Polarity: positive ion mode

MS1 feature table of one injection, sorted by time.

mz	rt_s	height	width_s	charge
678.671	1010	5.2e1	5	-
652.671	1010	3.6e1	4	-
601.541	1010	3.2e1	11	-
399.310	1010	1.8e1	6	-
471.322	1010	1.7e1	5	-
355.277	1010	1.7e1	7	-
544.483	1010	1.6e1	5	-
500.526	1010	1.6e1	4	-
509.468	1010	1.4e1	8	-
743.723	1010	1.1e1	5	-
650.645	1011	6.0e1	9	-
595.588	1011	5.1e1	12	-
522.500	1011	3.7e1	11	-
589.543	1011	3.4e1	7	-
700.682	1011	3.2e1	4	-
643.575	1011	2.8e1	4	-
546.500	1011	2.7e1	4	-
146.982	1011	2.6e1	5	-
615.543	1011	2.6e1	4	-
729.684	1011	2.4e1	5	-
506.460	1011	2.1e1	4	-
405.301	1011	1.2e1	3	-
630.592	1011	4.6e1	6	-
635.625	1011	4.6e1	8	-
614.564	1011	3.2e1	6	-
734.752	1011	2.1e1	3	-
186.146	1011	1.5e1	4	-
713.659	1011	1.3e1	5	-
568.569	1012	5.8e1	10	-
577.539	1012	3.5e1	8	-
657.596	1012	3.1e1	7	-
217.105	1012	2.1e1	5	-
338.347	1012	2.1e1	3	-
736.682	1012	2.0e1	5	-
511.495	1012	1.9e1	8	-
490.418	1012	1.2e1	5	-
652.658	1012	5.0e1	11	-
653.680	1012	3.3e1	8	-
706.696	1012	3.3e1	3	-
555.569	1012	1.8e1	3	-
717.706	1012	1.7e1	3	-
605.890	1012	1.5e1	6	-
442.311	1012	1.2e1	4	-
576.548	1013	5.7e1	4	-
642.578	1013	4.7e1	4	-
631.594	1013	4.4e1	11	-
672.630	1013	3.7e1	4	-
647.630	1013	3.7e1	8	-
628.575	1013	3.0e1	6	-
570.604	1013	2.6e1	4	-
533.483	1013	2.3e1	9	-
112.086	1013	1.2e1	4	-
621.603	1013	4.9e1	4	-
553.555	1013	3.4e1	10	-
547.487	1013	2.8e1	6	-
507.455	1013	1.5e1	4	-
420.342	1013	1.3e1	5	-
678.662	1014	5.3e1	4	-
616.569	1014	5.0e1	7	-
633.608	1014	4.1e1	4	-
649.634	1014	3.8e1	7	-
551.532	1014	2.6e1	5	-
671.609	1014	2.1e1	7	-
521.483	1014	2.0e1	4	-
519.461	1014	1.9e1	7	-
124.085	1014	1.5e1	5	-
553.434	1014	1.2e1	4	-
427.286	1014	4.8e1	8	-
663.656	1014	3.7e1	6	-
546.485	1014	2.7e1	5	-
514.531	1014	2.4e1	3	-
572.505	1014	2.4e1	10	-
530.839	1014	1.4e1	4	-
185.116	1014	1.1e1	4	-
600.542	1015	3.5e1	12	-
684.636	1015	2.8e1	6	-
715.679	1015	1.7e1	4	-
492.446	1015	1.6e1	3	-
383.284	1015	1.4e1	3	-
607.590	1015	4.5e1	2	-
690.675	1015	4.2e1	7	-
688.658	1015	4.2e1	7	-
656.601	1015	3.9e1	4	-
229.140	1015	3.8e1	12	-
601.543	1015	3.0e1	8	-
673.630	1015	2.0e1	6	-
103.954	1015	1.9e1	6	-
605.581	1016	4.3e1	4	-
534.488	1016	3.4e1	8	-
512.519	1016	3.1e1	9	-
720.722	1016	2.5e1	5	-
541.545	1016	2.4e1	3	-
655.597	1016	2.4e1	5	-
693.715	1016	2.1e1	6	-
585.496	1016	2.0e1	7	-
772.734	1016	1.6e1	4	-
532.479	1016	3.4e1	9	-
520.483	1016	2.9e1	11	-
542.555	1016	2.5e1	8	-
146.979	1016	2.3e1	8	-
536.158	1016	1.6e1	5	-
537.911	1016	1.6e1	4	-
701.679	1016	1.4e1	4	-
365.890	1016	1.4e1	3	-
136.020	1016	1.1e1	3	-
554.564	1017	5.2e1	3	-
562.525	1017	4.8e1	14	-
629.568	1017	4.7e1	9	-
524.509	1017	4.4e1	10	-
670.623	1017	3.4e1	6	-
643.583	1017	3.2e1	4	-
508.477	1017	3.1e1	7	-
215.123	1017	2.9e1	4	-
186.149	1017	2.1e1	5	-
471.333	1017	1.9e1	3	-
521.465	1017	1.7e1	4	-
576.536	1017	5.5e1	4	-
623.625	1017	4.5e1	14	-
574.529	1017	4.2e1	6	-
102.127	1017	2.8e1	18	-
519.451	1017	2.2e1	5	-
952.588	1017	1.8e1	5	-
531.365	1017	1.7e1	5	-
526.532	1018	4.0e1	5	-
682.625	1018	3.1e1	3	-
642.592	1018	2.8e1	2	-
355.279	1018	1.5e1	4	-
956.576	1018	1.5e1	3	-
616.578	1018	4.3e1	3	-
442.305	1018	1.9e1	5	-
112.086	1018	1.5e1	4	-
1067.574	1018	1.1e1	3	-
284.180	1019	4.9e1	4	-
593.412	1019	4.7e1	6	-
303.303	1019	4.3e1	4	-
607.599	1019	3.7e1	3	-
577.546	1019	3.4e1	4	-
193.158	1019	2.7e1	4	-
779.487	1019	1.8e1	5	-
508.921	1019	1.1e1	5	-
954.603	1020	5.5e1	8	-
226.180	1020	4.6e1	3	-
621.430	1020	4.1e1	13	-
561.509	1020	2.3e1	5	-
175.149	1020	2.3e1	3	-
408.307	1020	2.2e1	4	-
699.669	1020	1.7e1	4	-
103.958	1020	1.6e1	4	-
1066.553	1020	1.5e1	9	-
656.614	1020	2.9e1	3	-
627.543	1020	2.6e1	3	-
525.526	1020	1.6e1	4	-
1029.560	1020	1.2e1	4	-
571.485	1021	2.3e1	6	-
653.662	1021	2.3e1	3	-
619.433	1021	2.1e1	8	-
550.530	1022	5.7e1	20	-
617.570	1022	4.5e1	7	-
688.674	1022	3.8e1	6	-
693.684	1022	3.6e1	6	-
894.473	1022	2.8e1	8	-
570.589	1022	2.7e1	5	-
729.716	1022	1.8e1	4	-
1066.553	1022	1.5e1	9	-
605.569	1022	5.6e1	5	-
893.491	1022	5.3e1	11	-
686.654	1022	4.9e1	8	-
672.636	1022	4.2e1	4	-
583.600	1022	3.6e1	7	-
391.281	1022	3.2e1	5	-
642.598	1022	3.0e1	5	-
915.464	1022	2.4e1	7	-
639.548	1022	1.8e1	6	-
536.517	1023	5.5e1	7	-
526.528	1023	4.9e1	3	-
853.461	1023	4.3e1	10	-
934.532	1023	4.3e1	4	-
430.916	1023	3.7e1	3	-
673.643	1023	3.6e1	2	-
498.500	1023	2.5e1	4	-
542.555	1023	2.5e1	3	-
414.270	1023	2.4e1	8	-
679.690	1023	2.4e1	6	-
186.145	1023	1.7e1	8	-
619.582	1023	5.7e1	10	-
702.673	1023	5.4e1	5	-
614.547	1023	5.0e1	10	-
671.620	1023	3.2e1	10	-
217.105	1023	2.3e1	4	-
591.555	1024	5.1e1	2	-
560.512	1024	4.3e1	11	-
520.483	1024	3.0e1	6	-
639.667	1024	2.5e1	9	-
484.481	1024	2.3e1	3	-
513.529	1024	1.7e1	4	-
124.088	1024	1.5e1	7	-
623.628	1024	5.4e1	7	-
672.629	1024	4.8e1	2	-
659.616	1024	4.5e1	7	-
600.532	1024	4.5e1	6	-
597.617	1024	3.3e1	5	-
469.919	1024	3.2e1	6	-
657.594	1024	3.1e1	9	-
368.389	1024	2.8e1	4	-
518.470	1024	2.1e1	8	-
736.734	1024	2.0e1	6	-
144.984	1025	5.2e1	8	-
686.639	1025	5.0e1	2	-
635.626	1025	4.9e1	5	-
637.641	1025	4.5e1	6	-
586.535	1025	3.8e1	5	-
677.657	1025	3.6e1	5	-
523.485	1025	2.7e1	7	-
681.708	1025	1.9e1	5	-
501.337	1025	1.5e1	5	-
702.857	1025	1.5e1	5	-
304.298	1025	1.3e1	6	-
670.623	1025	4.5e1	4	-
215.125	1025	3.9e1	29	-
549.511	1025	3.8e1	13	-
546.497	1025	3.8e1	6	-
747.512	1025	3.8e1	6	-
612.538	1025	3.3e1	3	-
555.564	1025	3.0e1	5	-
515.355	1025	1.9e1	6	-
630.586	1026	6.2e1	15	-
690.668	1026	5.8e1	7	-
694.498	1026	5.7e1	6	-
540.543	1026	5.5e1	16	-
534.498	1026	4.4e1	12	-
575.521	1026	3.9e1	6	-
304.972	1026	3.3e1	4	-
547.480	1026	2.8e1	4	-
504.448	1026	2.4e1	6	-
569.838	1026	1.6e1	4	-
673.879	1026	1.2e1	6	-
694.489	1026	5.1e1	4	-
665.661	1026	5.0e1	10	-
614.560	1026	4.9e1	7	-
859.614	1026	4.1e1	6	-
541.546	1026	3.6e1	5	-
664.458	1026	3.3e1	3	-
496.483	1026	3.0e1	15	-
669.603	1026	2.9e1	6	-
703.686	1026	2.7e1	5	-
599.520	1026	2.7e1	6	-
559.486	1026	2.5e1	5	-
860.600	1026	2.3e1	4	-
326.878	1026	2.3e1	10	-
478.430	1026	1.4e1	6	-
700.657	1027	4.8e1	8	-
571.492	1027	3.1e1	6	-
561.505	1027	3.0e1	6	-
685.205	1027	2.9e1	8	-
146.981	1027	2.8e1	10	-
471.332	1027	2.4e1	3	-
571.602	1027	2.1e1	10	-
725.671	1027	1.6e1	3	-
505.441	1027	1.5e1	5	-
524.506	1027	5.7e1	3	-
656.606	1027	5.5e1	7	-
684.625	1027	4.4e1	11	1
518.461	1027	3.2e1	4	-
625.532	1027	2.8e1	6	-
492.444	1027	2.6e1	12	-
724.685	1027	2.5e1	6	-
482.466	1027	2.2e1	5	-
566.890	1027	2.0e1	8	-
170.094	1027	1.5e1	9	-
243.118	1027	1.2e1	4	-
686.654	1028	5.0e1	8	-
693.673	1028	4.6e1	5	-
510.500	1028	4.3e1	6	-
715.699	1028	3.0e1	5	-
523.501	1028	3.0e1	6	-
542.555	1028	2.7e1	8	-
686.193	1028	2.4e1	7	-
717.708	1028	2.3e1	4	-
519.453	1028	2.3e1	6	-
103.958	1028	1.7e1	4	-
569.579	1028	4.0e1	8	-
714.686	1028	3.7e1	17	-
708.735	1028	2.9e1	3	-
860.616	1028	2.2e1	8	-
527.544	1028	2.1e1	5	-
754.709	1028	1.9e1	7	-
800.784	1028	1.2e1	6	-
688.664	1029	5.1e1	10	2
586.527	1029	4.8e1	8	-
659.627	1029	4.4e1	5	-
684.205	1029	4.2e1	9	-
613.534	1029	3.6e1	9	-
535.497	1029	3.3e1	8	-
362.927	1029	3.2e1	11	-
756.721	1029	2.4e1	3	-
217.105	1029	2.3e1	4	-
666.824	1029	1.1e1	4	-
565.545	1029	5.5e1	21	-
661.635	1029	4.6e1	9	-
556.573	1029	3.2e1	5	-
215.129	1029	2.6e1	8	-
509.482	1029	2.3e1	6	-
468.448	1029	2.1e1	3	-
605.906	1029	1.9e1	4	-
499.496	1029	1.6e1	8	-
591.550	1030	5.6e1	6	-
656.613	1030	5.2e1	4	-
549.511	1030	4.2e1	6	-
669.612	1030	4.0e1	11	-
698.215	1030	2.9e1	5	-
822.530	1030	2.0e1	4	-
462.852	1030	1.7e1	5	-
399.308	1030	4.4e1	3	-
670.624	1030	4.2e1	4	-
469.929	1030	3.5e1	7	-
603.559	1031	6.1e1	7	-
443.317	1031	5.7e1	7	-
663.655	1031	5.3e1	11	-
520.485	1031	3.8e1	14	-
597.600	1031	3.7e1	12	-
728.694	1031	3.7e1	6	-
508.482	1031	3.5e1	15	-
613.517	1031	2.9e1	4	-
773.783	1031	2.1e1	5	-
809.853	1031	1.4e1	3	-
526.525	1032	5.9e1	10	-
531.388	1032	3.5e1	4	-
498.495	1032	3.0e1	8	-
584.612	1032	2.6e1	9	-
430.910	1032	5.5e1	11	-
548.511	1032	5.5e1	6	-
642.582	1032	5.4e1	23	-
567.562	1032	5.3e1	15	-
512.512	1032	4.1e1	21	-
730.714	1032	3.6e1	3	-
698.637	1032	3.5e1	4	-
182.187	1032	3.3e1	6	-
697.656	1032	3.0e1	9	-
532.489	1032	2.7e1	4	-
519.460	1032	2.4e1	9	-
504.458	1032	1.4e1	6	-
704.698	1033	4.5e1	5	-
686.644	1033	4.3e1	8	-
687.648	1033	3.4e1	7	-
599.519	1033	3.2e1	5	-
742.699	1033	2.7e1	5	-
600.547	1033	5.5e1	9	-
569.577	1033	4.2e1	11	-
657.601	1033	3.9e1	13	-
505.444	1033	2.7e1	4	-
545.460	1033	2.5e1	3	-
514.530	1033	2.4e1	4	-
571.482	1033	2.1e1	3	-
508.929	1033	2.0e1	4	-
480.451	1033	1.7e1	6	-
509.279	1033	1.3e1	4	-
617.568	1034	5.9e1	16	-
702.681	1034	5.2e1	9	-
589.533	1034	4.2e1	8	-
707.685	1034	3.8e1	10	-
626.555	1034	3.3e1	5	-
304.974	1034	3.3e1	15	-
640.674	1034	2.9e1	7	-
509.472	1034	2.7e1	6	-
528.542	1034	2.6e1	13	-
484.483	1034	2.2e1	6	-
838.808	1034	1.9e1	8	-
649.631	1034	5.7e1	9	-
677.653	1034	5.5e1	7	-
577.544	1034	5.3e1	12	-
661.645	1034	4.8e1	6	-
615.550	1034	4.6e1	20	-
540.537	1034	4.5e1	5	-
523.491	1034	3.5e1	6	-
559.496	1034	2.8e1	12	-
525.514	1034	2.7e1	10	-
197.973	1034	2.4e1	8	-
186.148	1034	2.1e1	5	-
315.174	1034	1.7e1	6	-
483.470	1034	1.4e1	11	-
628.573	1035	5.6e1	29	-
522.497	1035	4.6e1	12	-
487.361	1035	4.5e1	6	-
716.687	1035	4.4e1	9	-
611.616	1035	4.1e1	9	-
535.492	1035	3.8e1	6	-
587.523	1035	3.4e1	12	-
506.466	1035	2.9e1	14	-
760.751	1035	2.6e1	7	-
861.679	1035	1.8e1	6	-
569.845	1035	1.8e1	4	-
628.567	1035	4.9e1	4	-
657.590	1035	3.9e1	8	-
654.579	1035	3.4e1	8	-
823.538	1035	1.8e1	3	-
762.713	1035	1.8e1	4	-
902.726	1035	1.2e1	4	-
574.522	1036	5.3e1	16	-
645.600	1036	5.1e1	7	-
627.555	1036	4.4e1	5	-
